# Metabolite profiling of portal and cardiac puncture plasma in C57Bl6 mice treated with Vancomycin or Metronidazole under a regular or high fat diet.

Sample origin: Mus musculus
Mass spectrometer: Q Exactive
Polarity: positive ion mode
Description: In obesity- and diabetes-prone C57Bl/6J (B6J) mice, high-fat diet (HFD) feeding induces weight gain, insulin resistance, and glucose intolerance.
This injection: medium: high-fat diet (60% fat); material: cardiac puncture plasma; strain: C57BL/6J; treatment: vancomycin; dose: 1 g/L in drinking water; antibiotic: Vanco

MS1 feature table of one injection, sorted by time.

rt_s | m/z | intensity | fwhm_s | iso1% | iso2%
529 | 132.137 | 3.5e5 | 4 | 6 | -
529 | 147.114 | 2.4e5 | 4 | - | -
530 | 84.959 | 8.3e5 | 1 | - | -
530 | 114.091 | 1.8e5 | 9 | - | -
530 | 128.070 | 2.0e5 | 6 | - | -
531 | 221.168 | 3.5e5 | 3 | 26 | -
532 | 257.975 | 1.8e5 | 4 | - | -
532 | 102.033 | 5.1e5 | 2 | - | -
533 | 90.525 | 2.5e5 | 3 | - | -
534 | 126.989 | 5.1e5 | 11 | - | -
534 | 584.853 | 3.2e5 | 5 | - | -
534 | 323.215 | 1.9e6 | 3 | 15 | -
534 | 345.197 | 1.0e6 | 2 | - | -
534 | 255.942 | 4.2e5 | 8 | - | -
534 | 170.957 | 2.3e5 | 4 | - | -
534 | 102.090 | 2.3e5 | 2 | - | -
534 | 84.959 | 2.3e6 | 7 | - | -
534 | 159.987 | 2.3e5 | 3 | - | -
535 | 200.067 | 8.3e5 | 3 | - | -
535 | 165.119 | 4.1e5 | 5 | - | -
535 | 125.020 | 2.2e5 | 2 | - | -
535 | 248.147 | 2.1e6 | 6 | - | -
535 | 628.377 | 1.8e6 | 7 | 57 | -
535 | 152.946 | 6.4e5 | 14 | - | -
535 | 214.916 | 3.6e5 | 4 | - | -
535 | 185.097 | 3.0e5 | 4 | - | -
535 | 300.199 | 3.0e5 | 1 | - | -
536 | 143.996 | 2.8e6 | 12 | - | -
536 | 122.546 | 7.0e5 | 6 | - | -
536 | 273.953 | 3.5e5 | 5 | - | -
536 | 296.968 | 2.9e5 | 6 | - | -
536 | 102.033 | 6.2e5 | 5 | - | -
536 | 168.015 | 5.8e5 | 14 | - | -
536 | 162.099 | 1.0e6 | 5 | - | -
536 | 111.038 | 9.4e5 | 9 | - | -
536 | 100.075 | 2.9e5 | 2 | - | -
537 | 99.531 | 2.7e5 | 4 | - | -
537 | 193.973 | 5.7e5 | 12 | - | -
537 | 171.004 | 3.0e5 | 6 | - | -
537 | 249.151 | 2.8e5 | 3 | - | -
537 | 232.926 | 2.5e5 | 2 | - | -
537 | 240.179 | 2.5e5 | 9 | - | -
537 | 141.065 | 1.4e6 | 5 | - | -
538 | 176.163 | 1.7e6 | 4 | - | -
538 | 185.022 | 1.3e6 | 11 | - | -
538 | 129.978 | 3.3e5 | 11 | - | -
538 | 118.085 | 1.5e6 | 2 | - | -
538 | 243.181 | 9.1e5 | 4 | 32 | -
538 | 217.103 | 1.9e5 | 5 | - | -
538 | 146.979 | 2.2e5 | 7 | - | -
538 | 196.153 | 1.8e5 | 4 | - | -
539 | 142.026 | 2.7e5 | 8 | - | -
539 | 177.167 | 1.8e5 | 4 | - | -
539 | 208.038 | 1.1e6 | 6 | 8 | -
539 | 75.099 | 5.4e5 | 20 | - | -
539 | 173.077 | 3.7e5 | 16 | - | -
540 | 606.867 | 2.6e5 | 8 | - | -
540 | 102.127 | 2.9e6 | 5 | - | -
540 | 119.089 | 1.1e6 | 1 | - | -
540 | 341.288 | 6.8e5 | 4 | - | -
540 | 245.074 | 3.7e5 | 7 | 12 | -
543 | 127.122 | 7.3e5 | 4 | - | -
543 | 118.079 | 1.5e6 | 3 | - | -
543 | 102.127 | 2.9e6 | 6 | - | -
543 | 650.390 | 1.2e6 | 10 | 64 | -
544 | 84.959 | 1.3e6 | 10 | - | -
544 | 330.146 | 3.4e5 | 2 | - | -
544 | 128.070 | 1.9e5 | 2 | - | -
544 | 258.142 | 3.7e5 | 4 | - | -
544 | 159.986 | 1.9e5 | 4 | - | -
544 | 158.039 | 1.8e5 | 4 | - | -
545 | 191.174 | 2.3e5 | 4 | - | -
545 | 491.302 | 1.4e6 | 3 | 21 | -
545 | 202.038 | 3.9e5 | 3 | - | -
545 | 236.161 | 2.2e5 | 3 | - | -
545 | 219.205 | 2.1e5 | 3 | - | -
545 | 273.119 | 1.8e6 | 4 | 13 | -
546 | 159.989 | 2.4e5 | 3 | - | -
546 | 221.185 | 2.4e5 | 2 | - | -
546 | 156.041 | 1.8e6 | 8 | - | -
546 | 374.223 | 8.6e5 | 3 | - | -
546 | 628.377 | 4.3e5 | 9 | 85 | -
546 | 294.211 | 6.5e5 | 3 | - | -
547 | 606.866 | 1.8e5 | 2 | - | -
547 | 277.204 | 2.5e5 | 3 | - | -
548 | 142.026 | 2.2e5 | 6 | - | -
548 | 276.201 | 2.0e6 | 4 | - | -
548 | 672.905 | 7.1e5 | 9 | - | -
548 | 145.169 | 2.2e5 | 220 | - | -
548 | 606.364 | 1.9e5 | 3 | - | -
550 | 159.123 | 1.2e6 | 4 | 7 | -
550 | 141.113 | 2.6e5 | 4 | - | -
550 | 102.127 | 3.1e6 | 23 | - | -
550 | 672.403 | 9.8e5 | 6 | - | -
550 | 278.216 | 6.5e5 | 4 | 14 | -
550 | 208.038 | 4.8e5 | 10 | - | -
550 | 144.981 | 3.6e5 | 15 | - | -
551 | 143.153 | 3.1e5 | 77 | 12 | -
551 | 214.084 | 2.4e5 | 2 | - | -
552 | 157.169 | 2.1e6 | 2 | 10 | -
